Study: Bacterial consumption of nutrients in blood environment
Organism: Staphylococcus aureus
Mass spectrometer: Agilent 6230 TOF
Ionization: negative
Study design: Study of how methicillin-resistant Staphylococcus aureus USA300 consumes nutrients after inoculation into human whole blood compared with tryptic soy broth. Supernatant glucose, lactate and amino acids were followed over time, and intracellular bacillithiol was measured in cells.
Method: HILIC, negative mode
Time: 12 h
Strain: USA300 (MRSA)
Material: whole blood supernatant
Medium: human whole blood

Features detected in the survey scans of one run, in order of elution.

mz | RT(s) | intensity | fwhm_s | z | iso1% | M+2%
173.038 | 8 | 6.6e3 | 6 | - | - | -
329.148 | 14 | 6.5e3 | 10 | - | - | -
175.045 | 15 | 1.1e4 | 12 | - | - | -
204.980 | 17 | 9.5e3 | 7 | - | - | -
460.323 | 19 | 7.1e3 | 9 | - | - | -
431.209 | 19 | 6.7e3 | 21 | - | - | -
317.027 | 19 | 6.0e3 | 16 | - | - | -
266.980 | 20 | 6.4e3 | 10 | - | - | -
284.046 | 20 | 6.3e3 | 16 | - | - | -
399.137 | 21 | 6.4e3 | 16 | - | - | -
271.072 | 23 | 8.0e3 | 22 | - | - | -
288.920 | 24 | 8.1e3 | 6 | - | - | -
171.057 | 24 | 7.9e3 | 7 | - | - | -
248.038 | 24 | 7.6e3 | 4 | - | - | -
162.977 | 24 | 7.1e3 | 10 | - | - | -
301.072 | 24 | 6.3e3 | 16 | - | - | -
214.926 | 26 | 1.3e4 | 20 | - | - | -
295.127 | 26 | 9.7e3 | 10 | - | - | -
166.010 | 26 | 6.1e3 | 12 | - | - | -
204.976 | 27 | 9.6e3 | 13 | - | - | -
251.083 | 27 | 8.3e3 | 9 | - | - | -
224.822 | 27 | 7.5e3 | 25 | - | - | -
499.138 | 27 | 6.8e3 | 9 | - | - | -
443.098 | 27 | 6.3e3 | 9 | - | - | -
284.967 | 28 | 8.8e3 | 21 | - | - | -
111.864 | 28 | 8.7e3 | 9 | - | - | -
267.114 | 29 | 1.7e4 | 12 | - | - | -
270.907 | 29 | 1.0e4 | 17 | - | - | -
1038.006 | 29 | 8.1e3 | 9 | - | - | -
301.068 | 29 | 5.9e3 | 11 | - | - | -
251.078 | 30 | 7.7e3 | 16 | - | - | -
201.044 | 31 | 1.0e4 | 13 | - | - | -
393.177 | 32 | 7.0e3 | 7 | - | - | -
171.011 | 32 | 6.9e3 | 8 | - | - | -
215.023 | 33 | 1.1e4 | 29 | - | - | -
193.932 | 33 | 8.6e3 | 14 | - | - | -
485.135 | 33 | 8.1e3 | 16 | - | - | -
286.926 | 33 | 7.6e3 | 15 | - | - | -
138.016 | 33 | 7.3e3 | 18 | - | - | -
284.041 | 33 | 6.3e3 | 16 | - | - | -
445.078 | 33 | 5.9e3 | 8 | - | - | -
236.961 | 34 | 6.8e3 | 15 | - | - | -
224.508 | 34 | 6.5e3 | 10 | - | - | -
191.023 | 35 | 1.5e4 | 29 | - | - | -
309.990 | 35 | 1.4e4 | 18 | - | - | -
183.031 | 35 | 1.1e4 | 9 | - | - | -
288.922 | 35 | 8.7e3 | 7 | - | - | -
164.007 | 35 | 7.5e3 | 23 | - | - | -
173.039 | 35 | 7.0e3 | 21 | - | - | -
161.040 | 36 | 8.3e3 | 12 | - | - | -
201.095 | 36 | 6.2e3 | 27 | - | - | -
248.040 | 37 | 8.2e3 | 14 | - | - | -
138.888 | 37 | 6.1e3 | 36 | - | - | -
253.827 | 37 | 6.0e3 | 8 | - | - | -
427.098 | 38 | 6.9e3 | 5 | - | - | -
203.960 | 38 | 6.9e3 | 9 | - | - | -
183.028 | 39 | 1.2e4 | 14 | - | - | -
196.931 | 39 | 1.0e4 | 6 | - | - | -
1037.997 | 41 | 1.0e4 | 17 | - | - | -
723.533 | 42 | 3.0e4 | 13 | 1 | 49 | -
438.039 | 42 | 1.3e4 | 7 | - | - | -
751.564 | 42 | 9.1e3 | 12 | - | - | -
401.944 | 42 | 8.2e3 | 4 | - | - | -
260.940 | 42 | 6.9e3 | 10 | - | - | -
218.996 | 43 | 3.3e4 | 9 | - | - | -
498.927 | 43 | 3.2e4 | 7 | - | - | -
492.151 | 43 | 3.0e4 | 9 | - | - | -
344.977 | 43 | 2.4e4 | 9 | - | - | -
310.837 | 43 | 2.1e4 | 7 | - | - | -
261.006 | 43 | 1.9e4 | 6 | - | - | -
606.998 | 43 | 1.8e4 | 5 | - | - | -
317.136 | 43 | 1.8e4 | 13 | - | - | -
259.004 | 43 | 1.7e4 | 7 | - | - | -
562.212 | 43 | 1.3e4 | 8 | - | - | -
312.836 | 43 | 1.2e4 | 4 | - | - | -
224.937 | 43 | 1.2e4 | 6 | - | - | -
93.031 | 43 | 1.1e4 | 7 | - | - | -
238.997 | 43 | 1.1e4 | 5 | - | - | -
633.322 | 43 | 1.0e4 | 12 | - | - | -
275.020 | 43 | 9.0e3 | 8 | - | - | -
816.996 | 43 | 8.9e3 | 4 | - | - | -
532.169 | 43 | 8.6e3 | 6 | - | - | -
622.975 | 43 | 7.9e3 | 4 | - | - | -
268.886 | 43 | 7.8e3 | 5 | - | - | -
546.194 | 43 | 7.8e3 | 6 | - | - | -
464.097 | 43 | 7.6e3 | 5 | - | - | -
531.170 | 43 | 7.2e3 | 7 | - | - | -
201.019 | 44 | 3.4e4 | 7 | - | - | -
448.108 | 44 | 3.4e4 | 9 | 1 | 23 | -
503.282 | 44 | 2.8e4 | 7 | - | - | -
266.887 | 44 | 2.6e4 | 6 | - | - | -
79.957 | 44 | 2.5e4 | 7 | - | - | -
373.939 | 44 | 2.5e4 | 9 | - | - | -
57.976 | 44 | 2.3e4 | 5 | - | - | -
807.082 | 44 | 2.3e4 | 5 | 1 | 30 | -
433.061 | 44 | 2.2e4 | 5 | - | - | -
812.041 | 44 | 1.7e4 | 5 | - | - | -
286.931 | 44 | 1.7e4 | 7 | - | - | -
264.926 | 44 | 1.7e4 | 7 | - | - | -
802.129 | 44 | 1.5e4 | 5 | - | - | -
489.265 | 44 | 1.4e4 | 9 | - | - | -
484.082 | 44 | 1.4e4 | 5 | - | - | -
434.084 | 44 | 1.4e4 | 8 | - | - | -
1124.003 | 44 | 1.3e4 | 8 | - | - | -
240.983 | 44 | 1.2e4 | 12 | - | - | -
462.089 | 44 | 1.2e4 | 7 | - | - | -
476.138 | 44 | 1.1e4 | 7 | - | - | -
226.017 | 44 | 1.0e4 | 7 | - | - | -
507.273 | 44 | 1.0e4 | 6 | - | - | -
631.994 | 44 | 9.8e3 | 6 | - | - | -
308.839 | 44 | 9.5e3 | 8 | - | - | -
837.038 | 44 | 9.4e3 | 5 | - | - | -
314.723 | 44 | 9.3e3 | 11 | - | - | -
523.148 | 44 | 9.1e3 | 9 | - | - | -
453.227 | 44 | 7.9e3 | 8 | - | - | -
414.983 | 44 | 7.8e3 | 5 | - | - | -
551.292 | 44 | 7.6e3 | 5 | - | - | -
383.155 | 44 | 7.4e3 | 4 | - | - | -
474.006 | 44 | 7.3e3 | 4 | - | - | -
493.147 | 44 | 7.1e3 | 4 | - | - | -
190.993 | 45 | 3.0e4 | 10 | - | - | -
371.185 | 45 | 2.8e4 | 7 | 1 | 19 | -
246.983 | 45 | 2.5e4 | 5 | - | - | -
214.003 | 45 | 2.4e4 | 8 | - | - | -
397.197 | 45 | 2.2e4 | 9 | - | - | -
471.241 | 45 | 2.2e4 | 7 | - | - | -
185.017 | 45 | 2.2e4 | 5 | - | - | -
348.954 | 45 | 2.1e4 | 11 | - | - | -
491.279 | 45 | 1.8e4 | 7 | 1 | 43 | -
276.000 | 45 | 1.8e4 | 11 | - | - | -
479.282 | 45 | 1.7e4 | 6 | - | - | -
353.091 | 45 | 1.6e4 | 14 | - | - | -
232.008 | 45 | 1.2e4 | 13 | - | - | -
413.199 | 45 | 1.1e4 | 10 | - | - | -
557.186 | 45 | 1.1e4 | 6 | - | - | -
483.205 | 45 | 1.1e4 | 9 | - | - | -
441.011 | 45 | 1.0e4 | 5 | - | - | -
260.021 | 45 | 9.8e3 | 5 | - | - | -
469.227 | 45 | 9.3e3 | 8 | - | - | -
832.080 | 45 | 9.3e3 | 4 | - | - | -
458.990 | 45 | 8.4e3 | 4 | - | - | -
443.018 | 45 | 8.0e3 | 6 | - | - | -
420.070 | 45 | 7.9e3 | 6 | - | - | -
465.001 | 45 | 7.6e3 | 7 | - | - | -
277.008 | 45 | 7.6e3 | 6 | - | - | -
481.293 | 45 | 7.4e3 | 6 | - | - | -
725.280 | 45 | 7.0e3 | 4 | - | - | -
496.009 | 46 | 2.9e4 | 7 | 1 | 36 | -
346.972 | 46 | 2.9e4 | 12 | 1 | 25 | -
231.007 | 46 | 2.8e4 | 11 | - | - | -
245.754 | 46 | 2.5e4 | 14 | - | - | -
305.068 | 46 | 1.6e4 | 11 | - | - | -
700.282 | 46 | 1.5e4 | 7 | 1 | 55 | -
399.189 | 46 | 1.1e4 | 6 | - | - | -
345.718 | 46 | 8.5e3 | 9 | - | - | -
200.813 | 46 | 8.4e3 | 11 | - | - | -
198.815 | 46 | 8.0e3 | 10 | - | - | -
262.741 | 46 | 7.4e3 | 5 | - | - | -
446.997 | 46 | 6.9e3 | 7 | - | - | -
546.312 | 46 | 6.7e3 | 8 | - | - | -
440.010 | 47 | 2.0e4 | 6 | - | - | -
547.181 | 47 | 1.7e4 | 10 | 1 | 58 | -
296.686 | 47 | 1.4e4 | 9 | - | - | -
329.656 | 47 | 1.3e4 | 10 | - | - | -
294.687 | 47 | 1.3e4 | 10 | - | - | -
722.265 | 47 | 1.1e4 | 8 | - | - | -
925.291 | 47 | 8.9e3 | 13 | 1 | 66 | -
716.278 | 47 | 8.3e3 | 5 | - | - | -
738.258 | 47 | 8.0e3 | 8 | - | - | -
193.087 | 47 | 7.5e3 | 12 | - | - | -
347.715 | 47 | 6.8e3 | 7 | - | - | -
444.069 | 47 | 6.6e3 | 8 | - | - | -
292.689 | 47 | 6.1e3 | 4 | - | - | -
524.273 | 47 | 6.0e3 | 4 | - | - | -
341.033 | 48 | 3.1e4 | 7 | - | - | -
218.788 | 48 | 1.5e4 | 11 | - | - | -
529.260 | 48 | 1.3e4 | 9 | 1 | 49 | -
675.198 | 48 | 1.2e4 | 13 | - | - | -
316.040 | 48 | 9.7e3 | 8 | - | - | -
248.034 | 48 | 8.3e3 | 8 | - | - | -
287.703 | 49 | 3.3e4 | 13 | - | - | -
331.654 | 49 | 1.6e4 | 10 | - | - | -
349.999 | 49 | 1.5e4 | 5 | - | - | -
176.835 | 49 | 1.4e4 | 8 | - | - | -
216.791 | 49 | 9.3e3 | 11 | - | - | -
333.651 | 49 | 7.7e3 | 8 | - | - | -
801.248 | 49 | 7.5e3 | 12 | - | - | -
141.915 | 50 | 3.2e4 | 11 | - | - | -
143.911 | 50 | 2.8e4 | 10 | - | - | -
384.067 | 50 | 2.8e4 | 7 | - | - | -
220.770 | 50 | 2.2e4 | 13 | - | - | -
342.028 | 50 | 1.6e4 | 6 | - | - | -
201.014 | 50 | 1.3e4 | 7 | - | - | -
289.701 | 50 | 1.2e4 | 11 | - | - | -
534.250 | 50 | 1.0e4 | 9 | - | - | -
383.065 | 50 | 7.6e3 | 5 | - | - | -
926.584 | 50 | 7.2e3 | 12 | - | - | -
412.079 | 50 | 6.5e3 | 5 | - | - | -
382.068 | 51 | 2.7e4 | 7 | - | - | -
301.767 | 51 | 1.7e4 | 12 | - | - | -
283.709 | 51 | 1.6e4 | 12 | - | - | -
423.075 | 51 | 1.4e4 | 6 | - | - | -
421.079 | 51 | 1.4e4 | 8 | - | - | -
133.946 | 51 | 1.3e4 | 5 | - | - | -
439.086 | 51 | 1.0e4 | 5 | - | - | -
414.076 | 51 | 7.6e3 | 6 | - | - | -
250.737 | 52 | 3.1e4 | 14 | - | - | -
283.922 | 52 | 2.2e4 | 7 | - | - | -
241.910 | 52 | 2.2e4 | 8 | - | - | -
243.909 | 52 | 2.0e4 | 8 | - | - | -
1055.894 | 52 | 1.9e4 | 11 | - | - | -
267.849 | 52 | 1.7e4 | 8 | - | - | -
340.022 | 52 | 1.5e4 | 8 | - | - | -
235.986 | 52 | 1.1e4 | 8 | - | - | -
226.760 | 52 | 1.1e4 | 12 | - | - | -
299.770 | 52 | 1.0e4 | 11 | - | - | -
171.009 | 52 | 8.7e3 | 19 | - | - | -
945.613 | 52 | 8.3e3 | 4 | - | - | -
328.917 | 52 | 7.9e3 | 7 | - | - | -
238.987 | 52 | 7.8e3 | 5 | - | - | -
182.823 | 53 | 3.3e4 | 6 | - | - | -
781.402 | 53 | 3.3e4 | 5 | - | - | -
200.959 | 53 | 2.8e4 | 12 | - | - | -
779.402 | 53 | 2.8e4 | 6 | 1 | 55 | -
198.960 | 53 | 2.6e4 | 10 | - | - | -
260.053 | 53 | 2.5e4 | 5 | - | - | -
174.902 | 53 | 2.3e4 | 9 | - | - | -
252.735 | 53 | 2.3e4 | 11 | - | - | -
265.852 | 53 | 1.8e4 | 7 | - | - | -
498.295 | 53 | 1.7e4 | 5 | - | - | -
255.877 | 53 | 1.7e4 | 8 | - | - | -
201.997 | 53 | 1.6e4 | 5 | - | - | -
248.739 | 53 | 1.5e4 | 10 | - | - | -
184.822 | 53 | 1.5e4 | 6 | - | - | -
281.923 | 53 | 1.4e4 | 5 | - | - | -
257.872 | 53 | 1.3e4 | 7 | - | - | -
285.920 | 53 | 1.3e4 | 4 | - | - | -
326.920 | 53 | 1.2e4 | 8 | - | - | -
312.847 | 53 | 1.1e4 | 6 | - | - | -
221.901 | 53 | 1.1e4 | 6 | - | - | -
163.896 | 53 | 1.1e4 | 4 | - | - | -
522.317 | 53 | 1.0e4 | 8 | - | - | -
303.764 | 53 | 1.0e4 | 10 | - | - | -
314.852 | 53 | 9.9e3 | 4 | - | - | -
255.819 | 53 | 9.4e3 | 6 | - | - | -
933.615 | 53 | 9.1e3 | 7 | - | - | -
1057.895 | 53 | 8.8e3 | 8 | - | - | -
643.475 | 53 | 7.5e3 | 4 | - | - | -
415.074 | 53 | 7.0e3 | 6 | - | - | -
201.806 | 54 | 2.5e4 | 11 | - | - | -
617.445 | 54 | 2.3e4 | 6 | 1 | 46 | -
92.927 | 54 | 2.0e4 | 9 | - | - | -
177.900 | 54 | 1.4e4 | 8 | - | - | -
94.924 | 54 | 1.4e4 | 8 | - | - | -
735.451 | 54 | 1.4e4 | 7 | 1 | 68 | 53
182.028 | 54 | 1.1e4 | 6 | - | - | -
616.446 | 54 | 9.4e3 | 5 | - | - | -
116.955 | 55 | 1.2e4 | 13 | - | - | -
259.936 | 55 | 1.1e4 | 7 | - | - | -
630.433 | 57 | 3.0e4 | 6 | - | - | -
209.807 | 57 | 2.8e4 | 4 | - | - | -
208.785 | 57 | 2.6e4 | 12 | - | - | -
697.394 | 57 | 2.5e4 | 4 | - | - | -
687.389 | 57 | 2.0e4 | 4 | - | - | -
240.881 | 57 | 1.9e4 | 7 | - | - | -
236.888 | 58 | 3.4e4 | 4 | - | - | -
564.296 | 58 | 3.1e4 | 4 | - | - | -
625.392 | 58 | 2.5e4 | 5 | - | - | -
616.332 | 58 | 2.2e4 | 4 | - | - | -
496.399 | 58 | 2.1e4 | 4 | - | - | -
194.990 | 58 | 1.9e4 | 5 | - | - | -
248.039 | 58 | 1.4e4 | 10 | - | - | -
313.168 | 59 | 3.1e4 | 6 | - | - | -
402.240 | 59 | 2.9e4 | 4 | - | - | -
257.938 | 60 | 3.4e4 | 21 | - | - | -
164.834 | 60 | 2.8e4 | 9 | - | - | -
282.971 | 60 | 2.3e4 | 8 | - | - | -
285.132 | 60 | 1.9e4 | 5 | - | - | -
196.930 | 60 | 1.7e4 | 7 | - | - | -
300.039 | 62 | 3.1e4 | 12 | - | - | -
288.106 | 62 | 2.9e4 | 9 | - | - | -
176.040 | 62 | 1.7e4 | 9 | - | - | -
180.813 | 63 | 2.6e4 | 8 | - | - | -
107.047 | 63 | 1.8e4 | 5 | - | - | -
258.019 | 64 | 3.2e4 | 6 | - | - | -
239.001 | 64 | 3.0e4 | 4 | - | - | -
279.040 | 64 | 2.9e4 | 7 | - | - | -
218.038 | 64 | 2.7e4 | 6 | - | - | -
84.005 | 64 | 1.8e4 | 5 | - | - | -
222.941 | 64 | 1.6e4 | 7 | - | - | -
230.094 | 65 | 2.5e4 | 4 | - | - | -
179.034 | 66 | 3.2e4 | 6 | - | - | -
359.066 | 66 | 2.4e4 | 7 | - | - | -
73.029 | 66 | 2.0e4 | 5 | - | - | -
101.023 | 66 | 1.9e4 | 6 | - | - | -
254.068 | 66 | 1.6e4 | 10 | - | - | -
122.983 | 66 | 1.3e4 | 7 | - | - | -
389.071 | 67 | 1.6e4 | 4 | - | - | -
619.036 | 68 | 3.1e4 | 4 | - | - | -
71.013 | 68 | 2.8e4 | 9 | - | - | -
630.143 | 68 | 2.7e4 | 3 | - | - | -
138.970 | 68 | 2.2e4 | 14 | - | - | -
139.013 | 68 | 2.2e4 | 6 | - | - | -
317.117 | 68 | 1.6e4 | 7 | - | - | -
106.989 | 68 | 1.3e4 | 4 | - | - | -
264.740 | 68 | 1.2e4 | 32 | - | - | -
646.256 | 69 | 2.6e4 | 5 | - | - | -
158.079 | 69 | 2.5e4 | 6 | - | - | -
224.054 | 69 | 2.1e4 | 6 | - | - | -
230.010 | 69 | 1.9e4 | 4 | - | - | -
250.976 | 69 | 1.3e4 | 6 | - | - | -
383.081 | 69 | 1.3e4 | 6 | - | - | -
624.334 | 69 | 1.1e4 | 8 | - | - | -
98.966 | 69 | 1.1e4 | 7 | - | - | -
96.968 | 70 | 3.4e4 | 8 | - | - | -
239.759 | 70 | 3.4e4 | 5 | - | - | -
75.008 | 70 | 2.5e4 | 10 | - | - | -
196.809 | 70 | 2.5e4 | 4 | - | - | -
249.864 | 70 | 2.3e4 | 4 | - | - | -
251.862 | 70 | 2.2e4 | 5 | - | - | -
244.050 | 70 | 2.0e4 | 5 | - | - | -
247.042 | 70 | 1.8e4 | 10 | - | - | -
84.975 | 70 | 1.6e4 | 29 | - | - | -
225.888 | 70 | 1.5e4 | 7 | - | - | -
245.750 | 70 | 1.4e4 | 4 | - | - | -
169.833 | 70 | 1.0e4 | 5 | - | - | -
332.049 | 71 | 2.6e4 | 4 | - | - | -
170.946 | 71 | 2.4e4 | 8 | - | - | -
152.016 | 71 | 2.2e4 | 8 | - | - | -
171.020 | 71 | 1.9e4 | 4 | - | - | -
257.817 | 71 | 1.8e4 | 7 | - | - | -
333.125 | 71 | 1.4e4 | 11 | - | - | -
255.822 | 71 | 1.1e4 | 5 | - | - | -
259.814 | 71 | 1.0e4 | 4 | - | - | -
391.149 | 71 | 1.0e4 | 8 | - | - | -
157.861 | 71 | 1.0e4 | 7 | - | - | -
72.991 | 71 | 8.7e3 | 8 | - | - | -
209.810 | 71 | 8.0e3 | 4 | - | - | -
243.968 | 72 | 3.1e4 | 7 | - | - | -
168.023 | 72 | 1.9e4 | 8 | - | - | -
225.056 | 72 | 1.6e4 | 12 | - | - | -
378.918 | 72 | 9.5e3 | 10 | - | - | -
130.048 | 73 | 3.2e4 | 9 | - | - | -
199.968 | 73 | 2.8e4 | 10 | - | - | -
369.072 | 73 | 2.6e4 | 9 | - | - | -
325.067 | 73 | 2.5e4 | 7 | - | - | -
214.008 | 73 | 1.7e4 | 6 | - | - | -
474.283 | 73 | 1.5e4 | 9 | - | - | -
389.060 | 73 | 1.4e4 | 4 | - | - | -
299.080 | 74 | 3.0e4 | 11 | - | - | -
999.920 | 74 | 2.9e4 | 8 | - | - | -
486.280 | 74 | 2.6e4 | 8 | - | - | -
255.965 | 74 | 2.2e4 | 7 | - | - | -
200.960 | 74 | 2.0e4 | 4 | - | - | -
661.314 | 74 | 1.8e4 | 4 | - | - | -
341.076 | 74 | 1.3e4 | 9 | - | - | -
436.121 | 74 | 1.3e4 | 7 | - | - | -
115.919 | 74 | 1.2e4 | 6 | - | - | -
385.063 | 74 | 1.2e4 | 5 | - | - | -
137.025 | 74 | 9.4e3 | 4 | - | - | -
647.281 | 74 | 7.1e3 | 5 | - | - | -
501.216 | 75 | 3.0e4 | 6 | - | - | -
327.074 | 75 | 2.2e4 | 5 | - | - | -
434.137 | 75 | 1.4e4 | 8 | - | - | -
450.101 | 75 | 1.1e4 | 6 | - | - | -
733.287 | 75 | 9.2e3 | 6 | - | - | -
142.928 | 75 | 8.9e3 | 4 | - | - | -
216.953 | 76 | 3.4e4 | 11 | - | - | -
487.209 | 76 | 3.3e4 | 10 | 1 | 34 | -
326.082 | 76 | 3.3e4 | 7 | - | - | -
275.088 | 76 | 2.9e4 | 7 | - | - | -
362.065 | 76 | 2.7e4 | 13 | - | - | -
530.272 | 76 | 2.2e4 | 6 | - | - | -
489.218 | 76 | 2.0e4 | 6 | - | - | -
455.131 | 76 | 1.7e4 | 8 | - | - | -
500.215 | 76 | 1.4e4 | 8 | - | - | -
276.097 | 76 | 1.4e4 | 4 | - | - | -
371.163 | 76 | 1.3e4 | 7 | - | - | -
516.240 | 76 | 1.2e4 | 6 | - | - | -
540.102 | 76 | 8.3e3 | 4 | - | - | -
283.128 | 76 | 8.1e3 | 6 | - | - | -
475.218 | 77 | 2.3e4 | 10 | - | - | -
130.991 | 77 | 8.1e3 | 10 | - | - | -
499.316 | 78 | 3.0e4 | 4 | - | - | -
447.342 | 78 | 2.9e4 | 6 | - | - | -
573.442 | 78 | 2.8e4 | 5 | - | - | -
461.214 | 78 | 2.7e4 | 8 | - | - | -
467.368 | 78 | 2.7e4 | 4 | - | - | -
447.202 | 78 | 2.6e4 | 9 | - | - | -
567.458 | 78 | 2.6e4 | 5 | - | - | -
461.332 | 78 | 2.2e4 | 5 | - | - | -
529.358 | 78 | 2.1e4 | 5 | - | - | -
631.460 | 78 | 2.1e4 | 6 | - | - | -
675.413 | 78 | 2.1e4 | 5 | - | - | -
489.347 | 78 | 2.0e4 | 5 | - | - | -
493.380 | 78 | 1.9e4 | 5 | - | - | -
491.362 | 78 | 1.8e4 | 5 | - | - | -
475.320 | 78 | 1.7e4 | 4 | - | - | -
629.446 | 78 | 1.7e4 | 6 | - | - | -
619.353 | 78 | 1.6e4 | 4 | - | - | -
